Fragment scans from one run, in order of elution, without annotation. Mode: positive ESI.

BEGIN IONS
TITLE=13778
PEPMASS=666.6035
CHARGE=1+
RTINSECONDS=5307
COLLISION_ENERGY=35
649.5016 50
648.2935 100
631.3325 45
622.5214 23
620.2055 28
613.3997 20
606.5765 37
592.5019 39
536.5297 18
535.8154 22
522.4639 18
500.3705 15
480.5150 30
446.3908 38
436.3559 17
420.2714 28
419.4070 16
336.1944 25
329.9480 26
317.3381 22
295.1052 24
247.9306 30
END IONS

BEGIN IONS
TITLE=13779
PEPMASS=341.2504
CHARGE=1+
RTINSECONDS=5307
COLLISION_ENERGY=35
323.3402 100
305.2834 5
299.2698 3
135.0278 4
END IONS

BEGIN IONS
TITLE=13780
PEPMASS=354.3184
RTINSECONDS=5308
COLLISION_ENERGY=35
336.2507 51
331.0308 36
313.2655 100
295.2348 3
266.2401 5
END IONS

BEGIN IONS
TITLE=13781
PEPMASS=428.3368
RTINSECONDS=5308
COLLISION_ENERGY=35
411.1890 72
410.2809 100
397.2680 31
387.0684 13
381.9995 28
379.3570 19
366.3236 9
355.3783 10
340.3007 10
339.6973 20
334.1789 7
311.1563 9
301.8643 18
296.3318 7
295.2952 11
292.2461 9
252.1883 9
237.9755 13
214.2326 15
209.2068 7
196.0246 7
170.8921 9
END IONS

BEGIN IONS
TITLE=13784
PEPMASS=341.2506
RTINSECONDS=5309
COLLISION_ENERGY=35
323.2018 100
305.2953 5
247.1426 4
135.0471 3
121.0243 4
END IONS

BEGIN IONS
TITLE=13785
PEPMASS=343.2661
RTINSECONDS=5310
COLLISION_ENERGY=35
325.3277 100
307.3271 9
301.2526 3
247.2062 3
108.9699 3
END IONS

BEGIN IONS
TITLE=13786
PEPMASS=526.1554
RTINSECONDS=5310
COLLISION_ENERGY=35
508.3961 100
507.2405 100
491.3221 20
489.4736 30
479.3727 29
476.9047 19
468.5716 16
467.4827 34
465.3286 89
453.3786 16
451.2072 25
438.3939 19
437.2609 26
391.4428 39
367.2858 16
351.9476 24
325.2449 22
307.1275 16
293.2769 18
283.0919 22
222.9819 21
195.1465 17
END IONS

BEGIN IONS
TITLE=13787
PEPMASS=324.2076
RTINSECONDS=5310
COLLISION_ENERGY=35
268.1707 100
END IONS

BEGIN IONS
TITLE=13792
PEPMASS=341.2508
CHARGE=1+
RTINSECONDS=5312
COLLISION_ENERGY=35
323.2387 100
305.1667 6
247.3023 6
135.1113 4
END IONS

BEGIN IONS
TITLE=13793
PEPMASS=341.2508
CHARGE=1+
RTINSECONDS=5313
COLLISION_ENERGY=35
325.1772 100
307.3567 3
301.2514 3
255.1111 5
123.0282 3
109.0823 3
END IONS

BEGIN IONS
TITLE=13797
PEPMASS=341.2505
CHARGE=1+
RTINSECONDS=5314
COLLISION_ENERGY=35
325.1931 100
307.2814 8
255.0630 4
END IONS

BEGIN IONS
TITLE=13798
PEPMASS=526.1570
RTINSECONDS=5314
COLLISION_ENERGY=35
509.1583 51
508.2455 96
507.2414 100
490.3723 78
489.4543 26
484.7723 54
479.4136 66
468.1524 54
466.2719 35
465.5005 39
451.2347 37
437.5206 25
434.2644 27
427.4463 25
425.4303 41
367.3177 39
349.3658 31
344.1981 42
324.1857 26
321.0318 35
309.2161 29
292.2079 24
END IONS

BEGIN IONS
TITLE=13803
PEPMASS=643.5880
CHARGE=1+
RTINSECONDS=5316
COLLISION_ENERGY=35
627.4641 57
626.3808 52
616.2669 45
612.9246 29
609.0413 100
588.2313 45
585.7728 59
584.3702 25
582.3862 40
570.4189 35
563.4230 34
558.2642 38
548.8274 31
514.4421 31
496.6777 48
459.2424 31
453.3069 39
447.1132 25
423.1382 46
379.2942 38
351.1213 25
225.2838 35
END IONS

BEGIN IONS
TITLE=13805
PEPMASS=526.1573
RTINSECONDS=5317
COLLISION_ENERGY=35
508.4206 100
507.2791 93
484.8893 12
477.2964 52
467.2845 51
466.3683 18
465.2785 22
452.4066 18
438.4150 16
411.8149 12
400.9355 15
395.1916 12
367.1265 24
361.4241 17
353.2864 42
351.3353 19
337.1572 24
327.0997 12
321.1838 14
295.2936 24
289.0918 13
252.7283 16
END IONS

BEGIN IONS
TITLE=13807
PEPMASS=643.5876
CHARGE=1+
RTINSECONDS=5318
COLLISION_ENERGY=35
627.7704 24
626.7983 100
610.1708 13
609.1755 24
608.3378 28
594.8890 22
591.3652 24
583.5733 12
570.1685 27
566.5663 21
557.5682 17
555.4245 27
545.7320 15
531.4770 38
509.5659 11
444.8008 13
411.1200 11
399.0201 12
398.1283 12
384.3178 14
381.1589 24
336.9990 14
END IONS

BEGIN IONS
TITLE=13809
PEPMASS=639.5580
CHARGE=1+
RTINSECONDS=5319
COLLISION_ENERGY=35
621.4421 100
611.5444 29
581.2675 23
579.4389 24
565.3459 17
533.1827 19
491.3596 15
481.4171 18
435.2704 15
409.2939 27
407.4764 17
405.8233 21
389.4575 54
387.3206 27
369.0928 23
363.3938 18
333.3118 15
311.1240 28
308.3325 21
283.1496 20
251.1967 15
233.0009 19
END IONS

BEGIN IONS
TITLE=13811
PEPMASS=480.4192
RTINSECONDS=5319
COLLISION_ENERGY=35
463.3543 76
462.3764 100
445.4932 13
444.8037 13
439.3059 12
436.3731 15
434.8078 11
434.1805 30
422.3297 11
416.1519 13
399.3904 14
392.4337 30
379.1895 30
377.3784 12
375.2978 9
350.1809 18
343.1930 14
336.9178 10
334.1735 20
293.1912 14
277.1289 9
267.2975 14
END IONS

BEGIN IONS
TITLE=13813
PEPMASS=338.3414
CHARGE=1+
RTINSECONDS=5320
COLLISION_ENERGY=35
321.2936 100
320.3842 15
303.3112 73
282.3550 6
254.2969 7
240.1372 6
226.1704 6
219.1891 3
212.1978 6
205.1794 4
198.2019 4
191.2156 4
177.1460 5
163.0732 5
156.0566 3
149.1061 7
134.9389 5
111.0292 3
END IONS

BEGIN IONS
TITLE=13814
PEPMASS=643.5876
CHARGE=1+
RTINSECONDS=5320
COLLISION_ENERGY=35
636.8734 23
627.3427 83
626.2451 100
609.0760 32
600.6710 17
598.4510 13
586.4694 14
584.1341 34
583.0268 18
558.2444 18
552.8150 16
521.2391 30
514.3525 39
500.2813 19
485.3651 20
473.1332 12
455.0507 20
394.9871 12
325.3333 19
269.2625 15
224.8589 13
212.9301 13
END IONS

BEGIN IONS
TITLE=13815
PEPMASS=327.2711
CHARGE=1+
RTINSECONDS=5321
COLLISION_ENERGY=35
311.2532 100
297.2459 8
293.0612 4
283.3252 7
255.0917 17
252.9868 30
250.9784 16
249.2894 6
239.0277 5
234.8264 3
229.1991 3
215.1379 4
197.0617 4
183.1532 7
181.0516 4
176.9073 5
171.0035 6
136.9912 3
125.0789 3
122.9238 5
END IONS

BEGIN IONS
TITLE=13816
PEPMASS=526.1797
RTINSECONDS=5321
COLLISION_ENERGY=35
509.3434 31
508.2925 60
507.4050 100
490.1373 47
477.0295 28
467.2402 37
466.3710 30
465.4351 76
464.2574 29
453.3679 25
452.3657 44
437.5193 25
394.1873 38
377.3177 27
369.3235 39
337.3611 23
306.8123 33
306.1121 26
295.0253 49
293.2310 65
283.6886 33
280.0812 28
END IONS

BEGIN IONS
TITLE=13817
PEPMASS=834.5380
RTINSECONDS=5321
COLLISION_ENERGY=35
817.2271 100
799.3522 16
781.3718 30
763.4737 6
718.6884 5
704.3981 8
682.9454 5
615.5526 5
602.8179 5
591.8794 13
591.2529 46
573.2894 51
561.2139 16
539.5330 18
534.0936 7
521.4742 6
487.3716 8
486.0649 6
451.1805 5
420.7434 5
335.3681 22
261.1522 5
END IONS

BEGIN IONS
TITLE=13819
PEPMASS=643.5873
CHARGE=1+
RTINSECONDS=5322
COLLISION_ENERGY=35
625.5446 100
611.9738 39
608.6016 59
607.0276 44
595.4280 53
584.1533 39
569.3835 58
545.7134 56
509.3265 38
495.5779 40
491.3804 37
487.5430 52
483.2660 75
437.3322 57
421.1907 59
392.2080 36
376.3675 38
355.1641 53
353.1731 38
337.1972 63
323.3708 50
251.1941 42
END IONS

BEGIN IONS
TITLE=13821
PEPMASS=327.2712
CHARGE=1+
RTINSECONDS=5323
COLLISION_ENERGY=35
311.2078 100
293.2156 4
283.1226 3
269.2391 4
255.1884 14
252.9798 19
251.0403 12
238.9668 3
229.1785 5
197.0009 4
182.9486 5
180.9966 4
174.9772 6
173.0526 4
156.8637 4
137.1055 4
130.8323 4
END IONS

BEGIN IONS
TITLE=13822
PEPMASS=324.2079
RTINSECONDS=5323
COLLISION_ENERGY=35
268.0894 100
END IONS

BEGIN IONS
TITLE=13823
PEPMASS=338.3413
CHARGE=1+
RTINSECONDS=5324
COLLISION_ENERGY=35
322.3305 100
321.2294 71
311.2108 4
303.1828 15
297.2579 7
293.0726 5
283.2197 9
280.9729 9
279.1887 6
255.0207 5
250.9940 4
213.1583 5
199.1940 5
181.1664 4
178.1225 6
177.1270 4
171.1669 5
168.0803 4
163.1741 4
142.0165 4
135.0944 4
123.0729 4
END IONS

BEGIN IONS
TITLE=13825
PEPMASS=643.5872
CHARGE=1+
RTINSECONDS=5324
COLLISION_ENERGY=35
626.4788 31
625.5038 100
607.2962 69
602.1378 24
598.6108 56
585.5673 32
566.6688 22
555.1762 30
523.2310 28
517.2297 26
499.6812 24
492.8782 23
440.0350 43
397.1911 48
393.1466 25
381.1588 33
365.2485 30
353.4033 32
346.2582 22
339.1432 33
324.9574 24
267.1532 27
END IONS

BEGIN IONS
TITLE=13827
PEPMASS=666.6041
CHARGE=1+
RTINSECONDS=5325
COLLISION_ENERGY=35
649.4572 100
635.0173 11
621.3331 9
618.4772 11
609.5246 8
607.4424 38
599.3401 14
593.5771 43
579.2889 13
575.6336 8
573.1900 12
493.3768 14
475.5807 8
461.0141 18
450.3738 13
405.3226 15
355.1116 9
349.1485 24
347.2041 8
327.3350 8
287.0820 10
271.0748 8
END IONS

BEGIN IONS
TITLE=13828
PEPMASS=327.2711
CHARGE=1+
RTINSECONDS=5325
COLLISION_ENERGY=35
311.1960 100
298.2800 3
297.3600 7
293.2440 7
255.1614 24
253.0064 21
252.3074 5
251.0484 16
241.1725 4
239.0278 3
229.2494 4
214.9418 6
187.0364 4
183.0348 9
181.0914 7
174.9965 6
136.9263 7
123.0280 6
END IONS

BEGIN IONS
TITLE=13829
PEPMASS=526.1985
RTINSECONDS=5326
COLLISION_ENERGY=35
509.3249 100
508.2610 55
507.4461 66
494.0107 13
491.1807 20
485.0857 16
480.2104 73
467.2982 34
465.4046 37
459.5237 19
449.0963 17
447.5311 26
438.3017 14
425.0999 14
411.4022 21
402.3647 17
363.3981 18
352.4261 19
334.0814 25
324.2686 17
280.2841 20
199.0974 16
END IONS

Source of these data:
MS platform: LTQ-FT (Thermo Fisher Scientific)
Sample: blank injection
Dataset: LC-MS analysis of parsley
